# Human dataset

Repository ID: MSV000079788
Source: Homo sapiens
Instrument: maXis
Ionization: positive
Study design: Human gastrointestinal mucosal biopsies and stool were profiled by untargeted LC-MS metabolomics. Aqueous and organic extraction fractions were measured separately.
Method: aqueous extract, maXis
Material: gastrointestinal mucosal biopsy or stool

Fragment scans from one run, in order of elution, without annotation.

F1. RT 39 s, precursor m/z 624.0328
- below 5%: 393.9690, 413.9753, 455.9850, 475.9913, 477.9875, 558.0153
- 5-25%: 540.0046
- above 25% of base peak: 622.0286

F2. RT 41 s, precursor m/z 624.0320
- below 5%: 393.9684, 413.9753, 415.9713, 455.9856, 475.9928, 477.9877, 558.0146, 624.0320
- 5-25%: 540.0044
- above 25% of base peak: 622.0289

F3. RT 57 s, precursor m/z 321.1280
- 5-25%: 119.0000, 147.0611
- above 25% of base peak: 145.0162, 163.0265, 181.0350, 189.0434, 207.0529, 233.0679, 251.0792, 277.0973

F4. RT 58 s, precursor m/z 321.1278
- 5-25%: 100.9889, 118.0665, 206.0267
- above 25% of base peak: 145.0165, 163.0268, 189.0422, 207.0553, 233.0692, 251.0767, 277.0957

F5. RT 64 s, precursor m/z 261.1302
- 5-25%: 97.9360, 106.9307, 110.0716, 124.1220, 138.9622, 144.0831, 188.9260, 243.9356, 250.8791
- above 25% of base peak: 261.1300

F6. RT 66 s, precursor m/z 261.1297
- 5-25%: 120.0785, 128.9900, 131.0867, 140.0798, 188.9244, 206.9035, 242.9029, 249.8708
- above 25% of base peak: 136.0602, 261.1286

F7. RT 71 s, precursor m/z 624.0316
- below 5%: 393.9692, 413.9744, 455.9856, 475.9916, 477.9877, 558.0137, 624.0327
- 5-25%: 540.0046
- above 25% of base peak: 622.0283

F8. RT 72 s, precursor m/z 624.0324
- below 5%: 393.9685, 413.9764, 415.9719, 455.9843, 475.9934, 477.9877, 558.0140, 624.0325
- 5-25%: 540.0050
- above 25% of base peak: 622.0287

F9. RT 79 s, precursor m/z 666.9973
- below 5%: 351.9543, 455.9918, 582.0147, 624.0305
- 5-25%: 393.9677, 477.9879, 540.0112, 602.0145, 623.0331
- above 25% of base peak: 622.0280

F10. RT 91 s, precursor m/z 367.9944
- 5-25%: 163.0269, 251.0819, 252.0806, 322.1177
- above 25% of base peak: 145.0172, 189.0447, 207.0509, 233.0685, 277.0940, 321.1198

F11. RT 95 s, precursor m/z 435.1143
- 5-25%: 136.0695, 173.1275, 185.1728, 189.0407, 207.0544, 251.0786, 277.0942, 322.1261
- above 25% of base peak: 233.0683, 321.1213

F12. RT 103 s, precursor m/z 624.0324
- below 5%: 393.9697, 413.9765, 455.9861, 475.9919, 558.0136, 624.0305
- 5-25%: 477.9875, 540.0046
- above 25% of base peak: 622.0285

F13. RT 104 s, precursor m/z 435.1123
- 5-25%: 201.9640, 207.0509, 215.0595, 225.0671, 311.1731
- above 25% of base peak: 189.0435, 233.0676, 251.0802, 277.0975, 321.1208

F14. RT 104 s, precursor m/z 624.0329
- below 5%: 393.9695, 413.9758, 455.9869, 475.9915, 558.0144, 624.0309
- 5-25%: 477.9874, 540.0048
- above 25% of base peak: 622.0287

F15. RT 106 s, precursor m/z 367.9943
- 5-25%: 215.0609
- above 25% of base peak: 100.9902, 145.0149, 163.0276, 189.0423, 207.0515, 233.0681, 251.0771, 277.0955, 321.1225

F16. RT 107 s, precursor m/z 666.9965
- 5-25%: 372.9529, 449.8303, 450.3322, 472.9143, 477.9810, 540.0036, 602.0140, 623.0259, 623.1245
- above 25% of base peak: 622.0267

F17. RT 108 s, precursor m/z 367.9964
- 5-25%: 163.0233, 231.0501
- above 25% of base peak: 145.0157, 189.0438, 207.0524, 233.0676, 251.0794, 277.0945, 321.1214, 322.1246

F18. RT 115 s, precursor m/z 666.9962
- 5-25%: 107.9300, 351.9857, 353.9613, 389.4696, 415.9749, 540.0016, 558.0164, 622.1316, 623.0284
- above 25% of base peak: 622.0275

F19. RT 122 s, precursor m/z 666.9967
- below 5%: 477.9842, 491.6889
- 5-25%: 331.9485, 378.3736, 540.0065, 602.0136, 622.1177, 623.0267, 624.0324
- above 25% of base peak: 622.0286

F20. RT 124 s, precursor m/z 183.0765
- 5-25%: 95.9741, 100.9312, 116.9711, 126.0383, 141.9566, 183.0759
- above 25% of base peak: 97.9684, 98.9693, 113.9632, 118.9404

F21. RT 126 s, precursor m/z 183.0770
- 5-25%: 98.9611, 100.9315, 116.9714, 126.9684, 139.0529, 141.9597, 148.0599, 170.9089
- above 25% of base peak: 97.9683, 113.9628

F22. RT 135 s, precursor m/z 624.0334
- below 5%: 393.9699, 413.9750, 455.9849, 475.9923, 558.0142, 624.0299
- 5-25%: 477.9883, 540.0043
- above 25% of base peak: 622.0286

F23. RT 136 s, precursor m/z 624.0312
- below 5%: 393.9704, 415.9699, 455.9868, 475.9914, 477.9881, 558.0147, 624.0310
- 5-25%: 540.0048
- above 25% of base peak: 622.0289

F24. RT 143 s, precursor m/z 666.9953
- 5-25%: 269.9333, 415.9611, 455.9833, 477.9809, 505.8011, 507.6849, 539.9913, 541.0107, 623.0247
- above 25% of base peak: 622.0254

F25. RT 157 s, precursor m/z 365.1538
- 5-25%: 112.0912, 145.0136, 182.0752, 207.0579, 225.1714, 279.1003, 284.8965, 301.1837
- above 25% of base peak: 337.2053, 365.1541

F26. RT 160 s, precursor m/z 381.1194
- above 25% of base peak: 129.0984, 178.9988, 204.0065, 205.0146, 223.0227, 249.0403, 292.0596, 293.0670, 337.0940, 381.1197

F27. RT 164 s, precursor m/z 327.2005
- 5-25%: 110.0681, 119.0492, 120.0803, 129.1022, 137.0807, 146.0589, 157.1128, 167.0948, 230.1561
- above 25% of base peak: 136.0756

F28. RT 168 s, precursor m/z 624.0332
- below 5%: 331.9528, 393.9699, 415.9708, 455.9861, 475.9929, 477.9881, 558.0145, 624.0323
- 5-25%: 540.0049
- above 25% of base peak: 622.0288

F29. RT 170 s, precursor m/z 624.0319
- below 5%: 393.9698, 455.9854, 475.9920, 477.9874, 558.0142, 624.0330
- 5-25%: 540.0056
- above 25% of base peak: 622.0287

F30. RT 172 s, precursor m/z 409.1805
- 5-25%: 91.0558, 120.0793, 134.9634, 140.9753, 186.0909, 205.1176, 233.0693, 325.8479, 339.2136
- above 25% of base peak: 409.1814

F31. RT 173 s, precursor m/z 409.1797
- 5-25%: 120.0815, 129.1003, 136.0734, 159.0915, 167.1128, 171.1143, 172.9549, 205.1403, 341.2245
- above 25% of base peak: 409.1813

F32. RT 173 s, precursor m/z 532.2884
- 5-25%: 146.0613, 158.0915, 174.0560, 246.1592, 259.1516, 287.1422, 342.2112
- above 25% of base peak: 175.1186, 229.1292, 532.2892

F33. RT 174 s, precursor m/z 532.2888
- 5-25%: 158.0918, 159.0946, 176.1193, 185.1272, 187.1089, 229.1292, 287.1382, 342.2086
- above 25% of base peak: 175.1192, 532.2898

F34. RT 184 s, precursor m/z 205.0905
- 5-25%: 104.0355, 126.0422
- above 25% of base peak: 100.9909, 139.0484, 145.0156, 161.0634, 163.0270, 183.0760, 189.0423, 205.0915

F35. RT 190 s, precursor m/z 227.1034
- 5-25%: 100.9895, 126.0441, 152.0581, 183.0749, 205.0914, 207.0530
- above 25% of base peak: 145.0157, 161.0638, 163.0257, 189.0432

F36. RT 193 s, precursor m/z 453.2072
- 5-25%: 110.0689, 120.0819, 136.0742, 173.0910, 226.1174, 273.0579, 277.8679, 308.0529, 318.1826
- above 25% of base peak: 453.2060

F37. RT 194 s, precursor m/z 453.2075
- 5-25%: 110.0702, 120.0786, 129.1019, 209.1044, 213.0858, 243.1331, 252.1009, 341.2282, 451.1552
- above 25% of base peak: 453.2086

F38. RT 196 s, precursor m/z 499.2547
- above 25% of base peak: 110.0703, 120.0819, 129.1002, 147.0762, 209.1009, 233.0664, 251.0770, 268.1255, 277.0955, 453.2026

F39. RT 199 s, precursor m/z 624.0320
- below 5%: 393.9701, 413.9757, 455.9870, 475.9918, 477.9874, 558.0159, 624.0313
- 5-25%: 540.0051
- above 25% of base peak: 622.0289

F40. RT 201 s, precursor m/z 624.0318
- below 5%: 393.9692, 413.9756, 455.9862, 475.9923, 558.0142, 624.0328
- 5-25%: 477.9887, 540.0049
- above 25% of base peak: 622.0288

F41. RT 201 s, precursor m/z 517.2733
- above 25% of base peak: 106.0548, 110.0694, 120.0801, 144.0643, 169.1391, 217.1316, 219.1445, 293.1549, 381.2218, 517.2690

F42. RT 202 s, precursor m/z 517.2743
- 5-25%: 116.0696, 169.1000, 183.1169, 381.2219, 450.7556, 496.2984, 508.7744
- above 25% of base peak: 217.1308, 225.1227, 517.2715

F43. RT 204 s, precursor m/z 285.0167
- below 5%: 93.0511, 132.0121, 184.0713
- 5-25%: 92.0474, 109.0448, 130.0144, 157.0109, 158.0047
- above 25% of base peak: 108.0427, 156.0088

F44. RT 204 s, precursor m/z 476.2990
- 5-25%: 134.0861, 136.0709, 175.0935, 178.1105, 221.1360, 415.2504, 459.2730, 460.2770
- above 25% of base peak: 133.0837, 177.1091

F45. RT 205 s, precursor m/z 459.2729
- 5-25%: 129.1003, 134.0860, 136.0711, 159.0978, 185.0889, 226.1479, 242.1062, 284.1317
- above 25% of base peak: 133.0831, 177.1101

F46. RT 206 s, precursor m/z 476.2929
- 5-25%: 120.0764, 131.0649, 134.0844, 136.0709, 178.1093, 221.1336, 327.1927, 459.2675
- above 25% of base peak: 133.0817, 177.1064

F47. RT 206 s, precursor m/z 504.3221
- above 25% of base peak: 129.0983, 132.0977, 133.0801, 136.0689, 155.0737, 157.0945, 177.1037, 183.1473, 240.1199, 459.2647

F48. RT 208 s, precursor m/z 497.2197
- 5-25%: 110.0680, 112.0835, 169.1304, 173.1250, 225.0872, 227.0939, 267.0952, 396.1332, 495.2350
- above 25% of base peak: 497.2164

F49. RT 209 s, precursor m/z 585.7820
- 5-25%: 113.0661, 141.0572, 173.0495, 186.0795, 189.0645
- above 25% of base peak: 129.0987, 136.0719, 157.0927, 161.0691, 240.1260

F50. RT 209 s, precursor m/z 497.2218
- below 5%: 120.0759, 169.1293, 173.1242, 197.1178, 213.1145, 242.1231, 377.1744
- 5-25%: 129.1004, 225.0943
- above 25% of base peak: 497.2230

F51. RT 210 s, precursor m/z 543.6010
- 5-25%: 120.0773, 277.0858, 355.1872
- above 25% of base peak: 129.0984, 173.0484, 213.0792, 226.1473, 284.1150, 453.1895, 497.2121

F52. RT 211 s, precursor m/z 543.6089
- above 25% of base peak: 120.0794, 129.0999, 185.0884, 213.0861, 226.1520, 277.0903, 347.1333, 453.2056, 471.3215, 497.2166

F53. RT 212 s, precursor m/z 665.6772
- 5-25%: 156.0102, 203.0646, 230.1514, 285.1484, 367.2008, 421.7215, 590.2908
- above 25% of base peak: 129.1005, 622.0275, 623.0153

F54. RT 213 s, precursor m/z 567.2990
- below 5%: 129.1019, 130.0173, 158.0079, 171.1132
- 5-25%: 108.0432, 157.0140, 286.0228, 287.0182
- above 25% of base peak: 156.0105, 285.0202

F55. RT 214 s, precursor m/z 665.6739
- 5-25%: 185.1072, 187.1034, 199.1059, 285.0160, 617.9498, 624.9437
- above 25% of base peak: 129.1011, 156.0116, 227.1091, 622.0254

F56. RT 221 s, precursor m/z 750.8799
- above 25% of base peak: 120.0797, 129.0651, 129.1016, 146.0912, 156.0769, 240.0970, 313.1494, 355.1604, 356.1354, 557.2950

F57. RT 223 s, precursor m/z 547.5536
- above 25% of base peak: 110.0717, 129.1022, 162.0997, 175.1193, 186.1247, 201.1241, 207.1242, 213.0864, 226.0839, 235.1190

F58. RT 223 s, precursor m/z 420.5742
- 5-25%: 102.0519, 211.1432
- above 25% of base peak: 110.0714, 120.0792, 199.1060, 253.1640, 270.1915, 271.1945, 341.2678, 412.3036

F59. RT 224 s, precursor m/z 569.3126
- below 5%: 110.0724, 116.0701, 129.1026, 136.0753, 141.1014, 173.1297, 248.1169, 473.2764, 567.1525
- above 25% of base peak: 569.3126

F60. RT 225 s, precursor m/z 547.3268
- 5-25%: 110.0704, 129.1015, 134.0870, 136.0741, 159.1131, 183.1122, 203.1026, 226.0820
- above 25% of base peak: 133.0855, 177.1143

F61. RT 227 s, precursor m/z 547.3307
- 5-25%: 120.0837, 129.0646, 143.0827, 187.1409, 213.0853
- above 25% of base peak: 129.1013, 133.0867, 177.1109, 215.1357, 314.1348

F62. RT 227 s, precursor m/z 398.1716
- 5-25%: 112.0871, 129.1009, 187.1095, 295.9746, 337.2049
- above 25% of base peak: 115.9583, 214.0510, 281.1305, 327.1350, 398.1692

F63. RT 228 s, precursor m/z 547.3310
- 5-25%: 185.0941, 207.1126, 209.0894, 213.0891, 226.1162, 244.1323
- above 25% of base peak: 120.0799, 129.1019, 133.0849, 177.1114

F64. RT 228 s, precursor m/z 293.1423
- above 25% of base peak: 145.0151, 163.0273, 174.0705, 183.0773, 189.0430, 207.0538, 233.0692, 251.0803, 277.0931, 293.1430

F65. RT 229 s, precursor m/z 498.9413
- 5-25%: 129.1017, 203.1372, 451.2638
- above 25% of base peak: 110.0710, 132.1017, 166.0606, 220.1066, 227.0995, 237.1336, 350.2168

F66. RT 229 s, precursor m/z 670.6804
- above 25% of base peak: 129.1027, 155.0809, 167.0791, 227.1032, 230.1470, 312.1543, 343.2334, 378.1987, 466.2279, 658.3394

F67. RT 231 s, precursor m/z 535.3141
- 5-25%: 132.1001, 207.1194
- above 25% of base peak: 120.0798, 129.1027, 171.1126, 187.1447, 199.1087, 226.1179, 325.1834, 330.2005

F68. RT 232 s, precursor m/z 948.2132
- 5-25%: 130.0488, 171.1108, 187.0697, 341.1433, 388.1580
- above 25% of base peak: 227.0666, 288.1155, 316.1101, 387.1480, 486.2182

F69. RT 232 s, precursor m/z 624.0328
- below 5%: 331.9531, 393.9692, 415.9693, 455.9852, 475.9935, 477.9888, 558.0154, 624.0320
- 5-25%: 540.0047
- above 25% of base peak: 622.0289

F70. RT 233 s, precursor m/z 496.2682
- 5-25%: 103.0522, 130.0484, 136.0753, 157.1088, 173.1270, 183.1484, 191.1159, 484.8012
- above 25% of base peak: 120.0803, 147.0763

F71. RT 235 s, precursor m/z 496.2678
- 5-25%: 103.0530, 121.0837, 129.1017, 136.0737, 159.0919, 183.1489, 189.0722, 191.1151, 197.1277
- above 25% of base peak: 120.0800

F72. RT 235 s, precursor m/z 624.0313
- below 5%: 393.9688, 455.9872, 475.9917, 477.9878, 558.0151, 624.0316
- 5-25%: 540.0038
- above 25% of base peak: 622.0287

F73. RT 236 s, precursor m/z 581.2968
- above 25% of base peak: 104.0517, 110.0707, 120.0780, 129.1010, 144.0746, 145.0607, 175.1187, 258.1202, 298.1146, 581.2980

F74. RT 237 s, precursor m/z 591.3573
- above 25% of base peak: 110.0695, 120.0787, 129.1026, 133.0849, 187.1429, 207.1232, 211.1468, 235.1194, 256.1770, 364.1511

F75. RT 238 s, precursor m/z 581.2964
- 5-25%: 104.0539, 116.0721, 129.1004, 146.0648, 158.0900, 174.0557, 297.1956
- above 25% of base peak: 175.1181, 287.1393, 581.2941

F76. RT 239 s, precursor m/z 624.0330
- below 5%: 393.9684, 415.9716, 455.9866, 475.9926, 558.0142, 624.0321
- 5-25%: 477.9876, 540.0049
- above 25% of base peak: 622.0285

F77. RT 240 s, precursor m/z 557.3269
- above 25% of base peak: 129.1008, 136.0750, 171.1122, 183.1458, 229.1166, 294.1798, 312.1930, 326.1703, 426.2297, 557.3254

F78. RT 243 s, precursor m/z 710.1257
- 5-25%: 559.7450
- above 25% of base peak: 129.1018, 155.0825, 157.0968, 169.1324, 197.1277, 213.0896, 230.1492, 250.1146, 329.2209

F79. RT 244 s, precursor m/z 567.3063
- 5-25%: 227.1048
- above 25% of base peak: 120.0800, 129.1020, 166.0864, 177.1022, 213.0870, 223.1062, 230.1483, 242.1129, 329.2157

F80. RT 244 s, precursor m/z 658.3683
- 5-25%: 113.0721, 129.1019, 132.1032, 181.0959, 185.1298, 213.0873, 240.1340, 313.1521, 356.1378
- above 25% of base peak: 658.3701

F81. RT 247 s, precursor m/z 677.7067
- 5-25%: 112.0381, 186.1230, 266.1592
- above 25% of base peak: 199.1095, 207.1210, 226.0816, 235.1195, 244.0923, 315.1634, 520.2964

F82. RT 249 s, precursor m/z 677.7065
- 5-25%: 110.0714, 112.0382, 199.1058, 315.1660, 343.1603
- above 25% of base peak: 207.1227, 226.0819, 235.1186, 244.0923, 650.3596

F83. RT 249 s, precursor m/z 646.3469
- 5-25%: 157.1334, 288.0833, 298.2095, 357.1036
- above 25% of base peak: 120.0787, 129.1022, 199.1803, 227.1019, 227.1729, 644.0078

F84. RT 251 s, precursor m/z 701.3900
- 5-25%: 120.0811, 136.0745, 183.1469, 212.1441, 256.1293, 310.2105, 425.2756, 565.3336
- above 25% of base peak: 211.1416, 701.3917

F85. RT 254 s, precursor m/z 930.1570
- above 25% of base peak: 129.1009, 166.0857, 169.1327, 187.1437, 197.1280, 215.1386, 310.2127, 315.1999, 821.0862, 930.1622

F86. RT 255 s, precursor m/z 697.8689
- 5-25%: 147.1123, 170.1364, 198.1319, 218.1492, 310.2112
- above 25% of base peak: 129.1011, 169.1329, 187.1430, 197.1283, 215.1383

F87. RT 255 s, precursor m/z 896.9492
- 5-25%: 136.0752, 226.1155, 362.1319, 420.2223, 455.2674, 606.3243
- above 25% of base peak: 357.2115, 454.2649, 551.3165, 552.3203

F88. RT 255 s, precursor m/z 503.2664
- 5-25%: 129.1030
- above 25% of base peak: 110.0703, 120.0791, 136.0755, 209.1384, 211.0982, 237.1344, 251.1540, 269.1566, 271.1170

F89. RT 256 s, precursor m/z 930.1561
- above 25% of base peak: 129.1015, 166.0854, 177.1033, 187.1436, 197.1291, 199.1062, 216.1326, 223.1056, 227.1012, 316.2027

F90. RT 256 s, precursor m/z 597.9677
- 5-25%: 127.0828, 195.1112
- above 25% of base peak: 120.0797, 129.1023, 136.0750, 197.1282, 223.1076, 357.2102, 454.2609, 551.3184

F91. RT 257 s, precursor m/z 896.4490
- 5-25%: 120.0803, 136.0759, 195.1127, 258.1047, 292.1270, 357.2112, 380.1441
- above 25% of base peak: 454.2640, 551.3144, 552.3198

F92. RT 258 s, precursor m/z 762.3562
- 5-25%: 228.1312, 695.9457
- above 25% of base peak: 120.0788, 129.1025, 138.0552, 171.1474, 199.1446, 226.1163, 314.1727, 370.1645

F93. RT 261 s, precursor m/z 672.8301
- 5-25%: 169.1338, 226.1183
- above 25% of base peak: 120.0790, 129.0655, 129.1003, 136.0751, 147.0788, 155.0870, 175.0727, 205.0987

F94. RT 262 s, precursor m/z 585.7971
- above 25% of base peak: 120.0792, 129.1019, 136.0745, 167.0800, 183.1471, 187.1044, 213.0878, 229.1158, 259.0891, 371.1657

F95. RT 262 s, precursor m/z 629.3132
- above 25% of base peak: 110.0709, 120.0801, 121.0863, 129.1014, 155.0854, 177.0995, 187.1046, 197.1226, 202.0794, 229.1178

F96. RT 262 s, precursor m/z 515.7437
- 5-25%: 181.1331, 213.0909, 375.2201
- above 25% of base peak: 98.0227, 102.0538, 110.0692, 120.0820, 129.1016, 168.0625, 227.1022

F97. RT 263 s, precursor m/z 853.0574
- above 25% of base peak: 104.0527, 185.0920, 292.0764, 305.0967, 363.1110, 431.1409, 465.1269, 466.1342, 536.1656, 768.9028

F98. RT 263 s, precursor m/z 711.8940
- 5-25%: 136.0751, 169.1331, 226.1183, 242.1854, 245.1278
- above 25% of base peak: 129.1018, 227.1018, 304.1612, 311.2028, 565.2958

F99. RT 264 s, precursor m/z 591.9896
- 5-25%: 226.1174, 304.1651
- above 25% of base peak: 120.0820, 129.1021, 136.0753, 165.0532, 182.0800, 193.0971, 227.1008, 239.1030

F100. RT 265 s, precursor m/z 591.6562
- above 25% of base peak: 120.0798, 129.1012, 136.0746, 165.0547, 182.0795, 193.0974, 226.1167, 227.1014, 239.1017, 242.1857

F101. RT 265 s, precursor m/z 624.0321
- below 5%: 331.9524, 393.9698, 415.9701, 455.9851, 475.9928, 477.9888, 558.0167, 624.0317
- 5-25%: 540.0047
- above 25% of base peak: 622.0287

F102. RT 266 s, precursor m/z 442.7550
- 5-25%: 147.1142, 183.1116
- above 25% of base peak: 129.1017, 130.0848, 143.0802, 185.0905, 201.1229, 213.0857, 226.1544, 229.1175

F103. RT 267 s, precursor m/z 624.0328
- below 5%: 393.9699, 413.9775, 415.9691, 455.9849, 475.9940, 558.0161
- 5-25%: 477.9879, 540.0051
- above 25% of base peak: 622.0291

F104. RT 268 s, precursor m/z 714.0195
- above 25% of base peak: 120.0805, 129.1002, 185.0936, 207.1098, 213.0867, 226.1559, 249.1223, 277.1172, 364.1516, 471.3263

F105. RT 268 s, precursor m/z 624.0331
- below 5%: 393.9685, 413.9747, 415.9710, 455.9856, 475.9923, 558.0165
- 5-25%: 477.9878, 540.0059
- above 25% of base peak: 622.0289

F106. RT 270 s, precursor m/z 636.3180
- above 25% of base peak: 120.0825, 129.1016, 169.1318, 183.1131, 201.0680, 237.1325, 285.1614, 298.1192, 510.7604, 607.2944

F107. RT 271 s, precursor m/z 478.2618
- 5-25%: 166.0601, 176.1189, 360.1025, 387.2693
- above 25% of base peak: 110.0707, 120.0799, 129.1014, 209.1388, 223.1535, 237.1350

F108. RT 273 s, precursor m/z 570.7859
- above 25% of base peak: 110.0681, 116.0734, 129.1011, 136.0766, 155.0814, 199.1042, 213.0864, 226.1180, 481.2696, 565.2979

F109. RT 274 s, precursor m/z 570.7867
- above 25% of base peak: 110.0711, 129.1007, 136.0738, 155.0829, 169.1376, 230.1507, 248.1603, 304.1652, 318.1428, 565.2917

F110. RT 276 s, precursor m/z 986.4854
- above 25% of base peak: 223.1081, 282.1802, 300.1899, 310.1392, 311.1390, 367.1549, 399.2562, 454.1927, 511.2118, 512.2117

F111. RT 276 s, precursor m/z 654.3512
- above 25% of base peak: 120.0801, 129.1015, 136.0754, 155.0804, 199.1077, 227.1016, 233.1631, 261.1585, 336.1524, 617.2975

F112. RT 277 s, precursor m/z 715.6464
- above 25% of base peak: 120.0811, 129.1020, 177.1011, 199.1066, 226.1185, 227.1008, 304.1643, 389.2578, 437.1945, 565.3015

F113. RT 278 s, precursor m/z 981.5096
- above 25% of base peak: 120.0797, 233.1633, 261.1602, 332.1942, 333.1951, 503.2536, 617.2935, 772.4006, 827.4342, 828.4406

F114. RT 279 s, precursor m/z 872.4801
- above 25% of base peak: 120.0797, 129.1019, 156.0805, 199.1080, 219.1454, 242.1850, 304.1652, 336.1544, 389.2587, 615.3434

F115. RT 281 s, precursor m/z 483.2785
- 5-25%: 116.0700, 129.1001, 144.0761, 155.0999, 178.1163, 179.1158, 375.2026
- above 25% of base peak: 102.0669, 133.0855, 177.1113

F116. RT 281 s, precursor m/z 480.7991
- 5-25%: 129.1011, 142.0940, 144.0743, 146.0930, 199.0993, 221.1376, 298.8774
- above 25% of base peak: 124.0805, 133.0858, 177.1117

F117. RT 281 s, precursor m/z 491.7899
- above 25% of base peak: 129.1009, 133.0850, 144.0758, 146.0930, 166.0890, 177.1117, 188.1018, 199.0975, 295.1910, 469.2459

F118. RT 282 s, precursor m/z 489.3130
- 5-25%: 120.0805, 166.0858, 285.1318
- above 25% of base peak: 129.0992, 131.0685, 133.0861, 144.0771, 155.1011, 177.1132, 196.0812
